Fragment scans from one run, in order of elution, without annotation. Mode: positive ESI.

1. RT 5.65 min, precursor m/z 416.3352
(416.3346 100) (414.8281 8) (414.3247 13) (414.2869 14) (414.2608 16) (413.2568 14) (412.4642 9) (411.1192 7) (398.3308 10) (395.3651 5) (395.2979 15) (395.2543 5) (361.0947 13) (346.7993 7) (346.2879 15) (346.2398 8) (338.1841 7) (311.1184 10) (303.0757 13) (281.1758 7) (277.0096 9) (268.2226 10) (239.0264 14) (232.1349 9) (223.9005 11) (213.1971 2) (203.1046 12) (136.9207 15) (135.0732 14) (121.0993 12) (119.0868 11) (95.0513 14)

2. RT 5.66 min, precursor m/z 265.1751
(265.1783 100) (263.1574 21) (248.1555 13) (247.2126 23) (228.0742 18) (225.1620 21) (222.1913 15) (205.1691 13) (191.1129 18) (187.1523 15) (165.0538 20) (141.1236 19) (137.1421 18) (124.0697 3) (123.9655 26) (100.8598 15)

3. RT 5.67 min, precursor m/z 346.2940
(346.2932 100) (344.3170 25) (343.3574 22) (341.1555 31) (329.2729 42) (328.2841 20) (327.2392 13) (308.2990 21) (308.2152 20) (306.0421 6) (305.1028 20) (287.1647 21) (284.2379 17) (281.1893 15) (270.2116 18) (243.2173 21) (241.2410 19) (233.1399 18) (229.0493 3) (217.9752 7) (217.1121 23) (203.1328 28) (171.1097 24) (157.1126 24) (145.0495 19) (122.0781 22) (118.9429 14) (112.0456 20) (105.0766 22) (104.0732 48) (98.9837 18)

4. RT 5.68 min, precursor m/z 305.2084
(305.2094 100) (303.1521 16) (303.1140 18) (286.1774 17) (285.0741 11) (269.2114 16) (267.1840 15) (266.9206 5) (266.8003 19) (240.9134 8) (238.0705 11) (232.8664 17) (223.9721 17) (206.1911 16) (205.1721 16) (183.0825 18) (169.0229 15)

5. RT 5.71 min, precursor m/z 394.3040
(394.3032 100) (392.3755 15) (392.3192 37) (381.2563 22) (380.9945 17) (377.2317 19) (377.1428 5) (376.2775 15) (372.6879 20) (356.2778 20) (355.1292 19) (348.2949 16) (338.3968 17) (335.2211 36) (334.9785 14) (327.0881 12) (325.2226 12) (324.1754 19) (317.3139 22) (311.1258 21) (285.1078 11) (279.1772 20) (268.1186 20) (241.7422 16) (225.1443 20) (189.1208 15) (156.0753 24) (141.0221 20) (130.0687 18) (128.9769 8) (110.0710 15) (95.0631 17)

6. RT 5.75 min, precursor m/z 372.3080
(370.2705 71) (370.2048 78) (370.1479 20) (369.7345 39) (369.3596 78) (367.1978 98) (359.1003 59) (349.4318 41) (341.8649 57) (329.2508 57) (328.2188 82) (326.2134 84) (311.1252 49) (310.1991 45) (301.0864 96) (293.2128 59) (277.2214 78) (273.1440 82) (268.2615 73) (261.8942 67) (255.2217 71) (254.0783 75) (240.2278 90) (199.1707 75) (177.1154 73) (147.1229 43) (107.0936 100)

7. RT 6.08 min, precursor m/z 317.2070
(317.2061 44) (315.2849 18) (315.2399 38) (315.2258 27) (315.1921 100) (315.1510 29) (315.0658 17) (304.0636 5) (302.1717 27) (301.7324 12) (301.2135 51) (300.1989 43) (299.3149 40) (299.1974 79) (299.1348 38) (298.3142 40) (297.2273 27) (279.2464 24) (279.1899 27) (278.2296 52) (278.0471 11) (277.2180 36) (273.1802 64) (252.8487 22) (248.1238 21) (223.1622 38) (188.7757 38) (187.0241 26) (184.0205 38) (151.0376 31) (121.1013 35) (117.0509 22) (95.0861 7)

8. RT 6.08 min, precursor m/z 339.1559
(339.1548 100) (337.2912 38) (337.2318 23) (337.1596 7) (337.1085 30) (335.0834 31) (334.8867 25) (322.2567 30) (321.3249 11) (316.0876 13) (315.9284 13) (296.3016 22) (296.1475 23) (293.2126 23) (279.1400 14) (276.3174 16) (250.7359 26) (249.1815 20) (246.9965 13) (223.1265 30) (176.9750 24) (169.0278 33) (151.1135 23) (142.9386 69) (135.0777 37) (134.9990 29) (128.1078 9) (121.0991 33) (119.0860 9)

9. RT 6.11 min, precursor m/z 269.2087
(269.2067 100) (267.2518 11) (267.1867 13) (267.1596 15) (253.2191 16) (240.2215 14) (235.2013 15) (231.1319 12) (229.2296 18) (225.2244 12) (217.1944 8) (213.1823 10) (208.1846 13) (207.2007 6) (197.1495 13) (181.1590 14) (177.1603 8) (177.1312 14) (163.1516 5) (152.1182 7) (149.1357 14) (147.9012 14) (137.1396 13) (135.0615 12) (123.1158 14) (121.0956 18) (113.0970 12) (98.9855 12)

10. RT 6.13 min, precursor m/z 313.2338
(313.2345 100) (311.2216 23) (311.1940 8) (311.1805 11) (311.1075 11) (307.8164 2) (295.2200 12) (283.1747 7) (270.1718 9) (266.1467 10) (257.1457 7) (249.2255 10) (209.1161 8) (203.0983 9) (155.0658 8) (135.0453 16) (111.1161 12)

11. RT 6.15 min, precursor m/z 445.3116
(445.3139 100) (443.8067 5) (443.3121 9) (443.2494 9) (443.1948 12) (442.1855 4) (441.4325 11) (426.3713 8) (425.3404 7) (425.2132 11) (417.2722 4) (401.1842 7) (393.1483 8) (387.3921 4) (387.1257 8) (384.2879 6) (372.9643 6) (363.2425 8) (357.0067 7) (347.2183 11) (345.1594 8) (343.6893 7) (312.2887 4) (286.6927 7) (259.8725 7) (253.8566 6) (236.1122 6)

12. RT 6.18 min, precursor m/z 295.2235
(295.2244 100) (293.3122 9) (293.2386 8) (293.2076 78) (292.3007 14) (277.2154 18) (275.9046 9) (275.1910 17) (257.2357 11) (255.2285 16) (255.0982 10) (253.1881 11) (245.1426 15) (241.2041 14) (237.2208 13) (233.2267 12) (232.2474 10) (223.1271 17) (221.1574 16) (221.1241 14) (214.1283 12) (203.1076 14) (187.1689 16) (183.9400 17) (165.0565 14) (161.0968 7) (158.9617 15) (157.1526 5) (153.0529 12) (151.1114 10) (119.9414 14) (113.0930 16) (108.0703 12) (83.8911 11)

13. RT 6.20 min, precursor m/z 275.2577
(273.1771 34) (273.1048 9) (267.8643 5) (235.1162 12) (231.1444 5) (222.1261 30) (221.1179 100) (219.1697 30) (211.2545 30) (203.1070 30) (137.0559 30) (77.8741 30)

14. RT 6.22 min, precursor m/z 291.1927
(291.1938 100) (289.2122 7) (289.1583 6) (280.0390 8) (271.2300 5) (271.1644 6) (247.2065 5) (220.9383 7) (209.1568 6) (201.0394 6) (195.8024 2) (188.8772 6) (172.8480 5) (153.9133 6) (149.1336 9) (137.0606 9) (110.9821 4)

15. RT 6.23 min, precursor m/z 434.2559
(432.4796 30) (432.2726 49) (431.8176 52) (431.2842 48) (427.8645 21) (411.2204 66) (410.2523 48) (400.2520 32) (396.3236 40) (394.1711 38) (393.1641 32) (375.2703 39) (367.2309 42) (357.2325 38) (348.8112 26) (341.2731 99) (335.1569 49) (324.2182 42) (324.1537 45) (323.2173 34) (321.2399 91) (317.1790 52) (317.1400 69) (287.1883 100) (279.1904 22) (277.1721 48) (262.1909 47) (261.1799 65) (243.1738 77) (241.1418 51) (225.1454 86) (223.1310 56) (146.0965 29) (105.0705 57)

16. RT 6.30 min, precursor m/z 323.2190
(323.2199 100) (321.2383 20) (321.2028 8) (321.1328 7) (320.1670 10) (318.9573 9) (305.2487 8) (282.8905 7) (281.7502 6) (279.0972 4) (277.2118 3) (275.2007 6) (265.2258 6) (264.2413 6) (244.0373 7) (207.1782 7) (146.8528 6) (110.0322 7) (108.8869 1)

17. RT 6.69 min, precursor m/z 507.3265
(507.3285 100) (505.7855 5) (505.7497 5) (505.6154 5) (505.2973 11) (504.3751 6) (501.8409 10) (501.3327 4) (469.3206 4) (469.2818 4) (468.8033 6) (444.2597 6) (438.2061 4) (435.2198 4) (424.1550 4) (422.2225 6) (421.2197 6) (381.1928 4) (323.1833 5) (289.1479 4) (287.1512 4) (259.1159 5) (257.1844 4) (256.9802 4) (243.1205 4) (212.0422 5) (171.0597 5) (155.0661 4) (142.0663 4) (139.0671 4) (135.0802 4) (111.0387 10) (107.0834 5)

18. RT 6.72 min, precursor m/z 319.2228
(319.2255 100) (317.2085 11) (307.1397 6) (302.1617 7) (299.1352 5) (288.8838 9) (284.2646 5) (281.2425 9) (281.2092 13) (281.1291 8) (277.1753 6) (274.1714 8) (271.2987 4) (271.1512 7) (266.8326 5) (265.1317 7) (259.1542 6) (259.1222 4) (252.1406 7) (235.0063 5) (234.2594 8) (232.2623 6) (230.7602 4) (228.9437 5) (180.2041 7) (160.1204 9) (156.9628 8) (137.0582 8) (136.1092 8) (124.9091 7)

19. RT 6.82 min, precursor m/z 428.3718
(428.3730 100) (424.1999 5) (413.4348 5) (413.3013 6) (385.1797 10) (384.1903 6) (372.9065 8) (369.3088 4) (363.1664 5) (362.9313 5) (349.1829 4) (347.1737 7) (331.2331 4) (312.3026 4) (311.2997 9) (311.2787 5) (306.2683 5) (290.1165 5) (268.2813 6) (266.9236 4) (255.2314 5) (248.0646 6) (247.0969 7) (226.9425 5) (219.1048 7) (215.8235 6) (215.1953 4) (199.1277 5) (196.9291 7) (188.8197 4) (181.9047 5) (175.0713 7) (172.9395 5) (149.0898 5) (145.1045 5) (139.8379 6)

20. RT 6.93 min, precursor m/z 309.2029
(309.2015 100) (307.2245 8) (307.1862 5) (307.1257 5) (305.9688 6) (304.1681 6) (291.2260 2) (290.2114 6) (269.1948 4) (267.1888 7) (264.8271 4) (263.2360 5) (241.0492 2) (240.9287 6) (233.7874 4) (228.1463 9) (221.1512 5) (217.1823 6) (217.1471 2) (197.7930 7) (170.9997 8) (168.9762 9) (138.8723 5) (135.0246 4) (126.0751 4) (111.0386 7) (110.1428 2)

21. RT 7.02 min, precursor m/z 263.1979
(263.1949 100) (261.1310 18) (261.1024 16) (167.1004 16) (165.0511 22) (151.0181 3) (145.0924 21)

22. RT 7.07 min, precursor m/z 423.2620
(423.2646 100) (421.3105 5) (421.2328 15) (421.1891 7) (420.8783 5) (420.7551 10) (420.3918 6) (420.2980 6) (412.2982 7) (383.2036 7) (369.7422 5) (363.2724 7) (354.1953 6) (353.1734 7) (325.2797 7) (309.2394 8) (297.1678 7) (294.1234 6) (290.1942 10) (271.1444 8) (258.1617 5) (255.2257 11) (238.2269 4) (215.1806 9) (205.1860 9) (175.0343 8) (161.1166 6) (158.1018 7) (138.0221 9) (95.0804 6)

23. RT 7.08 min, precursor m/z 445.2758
(445.2730 100) (443.7653 27) (443.4457 13) (443.4008 22) (443.3313 77) (443.2582 29) (443.1956 22) (442.3857 13) (442.2604 20) (437.2145 11) (427.1911 13) (423.2532 13) (416.8856 9) (405.2722 11) (405.1280 9) (388.6737 22) (377.2503 12) (374.3104 12) (352.3286 22) (347.9824 12) (334.7412 12) (334.2789 9) (317.2176 11) (284.3080 16) (281.1823 17) (264.7881 9) (256.2375 15) (255.2346 19) (247.1687 16) (195.9442 15) (152.1085 15)

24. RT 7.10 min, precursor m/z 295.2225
(295.2261 100) (293.2012 61) (291.1549 27) (279.3168 20) (279.2236 24) (279.1704 54) (279.1472 18) (265.2583 25) (265.1999 9) (261.2572 21) (257.1839 19) (251.2034 31) (233.1854 9) (221.1188 24) (203.1870 28) (191.1131 28) (158.9666 46) (133.0638 24) (113.0908 21) (106.9558 24)

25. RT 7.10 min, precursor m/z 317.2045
(317.2058 100) (315.3456 6) (315.2610 9) (299.2661 7) (297.1833 8) (296.7306 6) (291.9774 6) (275.1939 20) (271.2071 7) (262.7843 7) (258.1972 9) (257.1908 6) (251.1273 8) (251.0769 7) (247.9868 7) (238.9496 7) (228.2367 8) (227.2455 9) (225.2338 7) (222.2211 5) (205.9225 9) (171.1123 9) (157.1550 9) (151.0697 7) (149.0631 10) (145.1070 10) (126.1334 7)

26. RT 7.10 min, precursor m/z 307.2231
(307.2235 100) (305.2423 13) (305.1723 32) (305.1375 23) (302.0373 8) (290.1980 15) (287.1957 20) (269.1909 47) (264.2058 26) (264.1217 12) (259.2088 17) (259.1319 12) (241.2286 13) (232.7966 12) (224.1896 14) (221.1099 15) (209.2143 13) (207.1295 24) (193.0218 21) (163.1519 21) (163.1087 16) (158.0495 8) (145.0878 17) (123.1139 25)

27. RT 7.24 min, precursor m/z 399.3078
(399.3056 100) (397.7436 2) (397.2773 3) (397.2041 19) (393.2985 2) (386.2141 2) (379.1941 2) (364.1992 3) (333.8139 1) (324.0500 2) (311.2978 3) (310.3083 2) (299.7416 2) (293.2099 2) (291.1041 3) (287.1277 3) (246.1563 2) (206.7603 4) (199.0099 2) (194.0741 3) (177.1634 2) (121.1016 4) (106.0008 3) (102.0668 4)

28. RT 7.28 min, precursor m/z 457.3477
(457.3463 100) (455.3140 7) (455.2757 6) (455.2163 8) (454.4989 10) (454.3716 7) (454.2826 8) (436.6821 2) (425.1964 8) (416.3495 3) (413.8799 11) (403.3914 7) (397.3387 8) (391.1970 3) (390.2881 9) (385.2559 7) (377.3046 10) (377.2621 9) (376.1495 8) (351.9440 3) (323.2009 19) (323.0292 10) (314.7411 8) (301.1556 9) (242.0328 7) (226.9544 10) (81.8958 7)

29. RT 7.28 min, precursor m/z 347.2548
(347.2553 100) (345.2337 15) (344.1024 7) (331.2728 13) (331.2293 6) (308.2323 9) (307.2512 17) (304.2513 9) (303.1830 10) (301.3732 9) (289.2965 9) (237.1100 8) (230.9234 11) (208.9206 8) (197.8350 15)

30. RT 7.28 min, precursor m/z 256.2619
(256.2626 100) (236.9354 7) (234.0583 8) (231.0928 10) (220.2139 12) (215.1982 12) (198.8777 14) (153.1314 11) (131.1079 12) (101.0577 10) (85.9487 10)

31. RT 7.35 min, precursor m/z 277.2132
(277.2140 100) (275.2563 4) (275.1506 19) (275.0813 18) (231.9374 15) (225.7713 13) (221.1538 13) (189.0929 14) (171.0260 12) (124.1426 13)

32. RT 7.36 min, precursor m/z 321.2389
(321.2394 100) (319.2660 5) (319.2173 20) (319.1130 4) (315.9531 3) (311.1881 3) (306.9474 3) (299.8924 3) (292.8956 4) (283.0574 4) (281.1920 4) (279.2230 5) (278.8074 3) (278.2124 5) (277.2212 3) (276.8303 6) (259.2050 3) (251.1551 4) (198.8831 4) (194.7729 4) (181.1053 3) (168.1026 4) (155.1228 3) (134.8972 3) (82.8767 3)

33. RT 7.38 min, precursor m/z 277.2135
(277.2137 100) (275.1473 15) (275.0450 14) (274.1051 20) (266.3090 7) (261.2180 20) (261.1280 14) (205.1573 14) (182.7779 16) (149.0191 17) (137.0976 26) (127.0153 19) (97.9703 19) (97.9368 24)

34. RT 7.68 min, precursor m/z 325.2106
(325.2140 100) (323.1834 5) (323.1378 3) (322.7861 2) (307.1989 4) (303.8939 5) (301.8883 4) (291.2532 4) (288.7248 5) (285.2755 5) (280.2354 4) (279.2292 11) (279.0505 5) (278.9840 6) (267.2716 6) (263.2295 5) (262.8906 4) (261.2152 5) (249.2194 5) (248.2464 5) (243.1240 4) (241.1697 4) (219.2050 4) (207.2354 5) (193.0770 4) (181.1565 7) (171.8602 4) (121.9659 5) (105.0683 7)

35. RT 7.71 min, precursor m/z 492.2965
(492.2963 100) (490.3947 8) (490.3418 6) (490.3091 8) (489.8130 8) (489.3815 5) (489.3506 5) (477.3310 9) (467.3650 7) (457.3849 8) (457.2784 8) (450.9547 6) (426.2521 6) (423.3519 6) (412.1491 6) (381.2104 6) (371.1944 8) (360.2972 6) (359.3232 8) (345.2296 7) (338.2245 7) (313.2249 5) (309.2817 6) (295.1418 7) (289.1647 8) (221.1365 10) (191.1818 6) (183.0824 6) (182.9424 7) (167.1366 6) (147.1182 6) (139.1140 7)

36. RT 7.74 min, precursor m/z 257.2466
(257.2475 100) (255.2410 14) (255.1583 17) (239.2326 19) (239.1926 12) (237.2144 24) (219.2098 25) (205.2033 16) (195.1345 17) (195.1039 19) (191.1845 18) (163.1442 18) (157.8093 7) (145.1237 24) (131.1011 18) (123.0476 20) (121.1021 21) (117.0855 14) (101.0598 21)

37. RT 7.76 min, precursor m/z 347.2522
(347.2554 100) (345.7514 3) (345.2394 22) (345.1040 9) (321.0402 5) (309.3063 7) (309.2468 5) (303.2180 5) (302.2068 4) (301.2147 3) (289.2427 7) (276.1756 6) (239.9228 5) (208.8892 6) (177.1479 3) (172.8637 3) (164.8239 5) (147.8773 6) (145.1046 4) (144.1018 9) (131.0533 5)

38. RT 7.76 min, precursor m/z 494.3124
(494.3134 100) (492.8003 54) (492.6585 26) (492.3625 21) (492.2973 78) (491.3385 22) (485.3481 38) (483.8235 26) (478.4624 21) (470.9648 20) (447.1717 19) (413.2935 25) (411.3133 26) (409.2693 17) (381.2625 20) (381.1911 21) (356.9091 25) (348.8931 25) (347.2592 19) (329.1465 19) (309.2693 29) (298.2238 25) (297.2759 18) (287.1917 17) (275.9937 18) (268.9535 18) (226.9502 19) (189.0934 19) (184.8885 29) (163.9358 38) (156.9380 29) (125.9836 21)

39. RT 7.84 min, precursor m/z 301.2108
(301.2111 100) (299.1937 5) (299.1087 5) (297.2346 5) (277.2927 6) (277.2816 4) (277.2734 6) (276.2639 9) (276.2185 4) (275.2560 10) (271.2410 6) (260.2480 4) (259.2552 4) (258.2529 71) (258.1555 5) (257.2517 13) (247.1533 4) (241.2378 5) (240.2402 20) (239.2523 7) (228.0202 6) (206.2596 5) (177.1633 3) (164.1499 5) (158.0069 5) (137.1235 6) (135.1195 4) (129.1351 5) (126.8384 7) (124.1185 4) (123.1161 4) (110.1031 5) (109.1009 9) (107.0793 5) (95.8544 5) (94.8981 6)

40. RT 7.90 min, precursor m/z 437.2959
(437.2978 100) (435.2359 10) (409.7642 3) (409.6917 2) (406.2264 10) (399.1374 4) (397.4016 4) (369.1965 6) (367.2741 5) (364.4341 8) (328.2332 3) (327.2335 7) (325.2113 7) (301.2127 8) (299.1522 5) (295.2304 8) (284.2544 5) (243.1673 6) (173.1043 8) (153.0009 9)

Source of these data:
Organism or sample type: Homo sapiens
Mass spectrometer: maXis
Preparation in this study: Skin swabs extracted in 50% ethanol, analysed by LC-MS/MS on a Bruker maXis qTOF.
Study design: Skin swab samples were collected from 17 facial spots of one volunteer every day for 10 days to map the skin surface chemistry over time. Beauty products used by the subject were also analysed to relate skin molecules to product exposure.
This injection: material: facial skin swab; time: day 10
Study: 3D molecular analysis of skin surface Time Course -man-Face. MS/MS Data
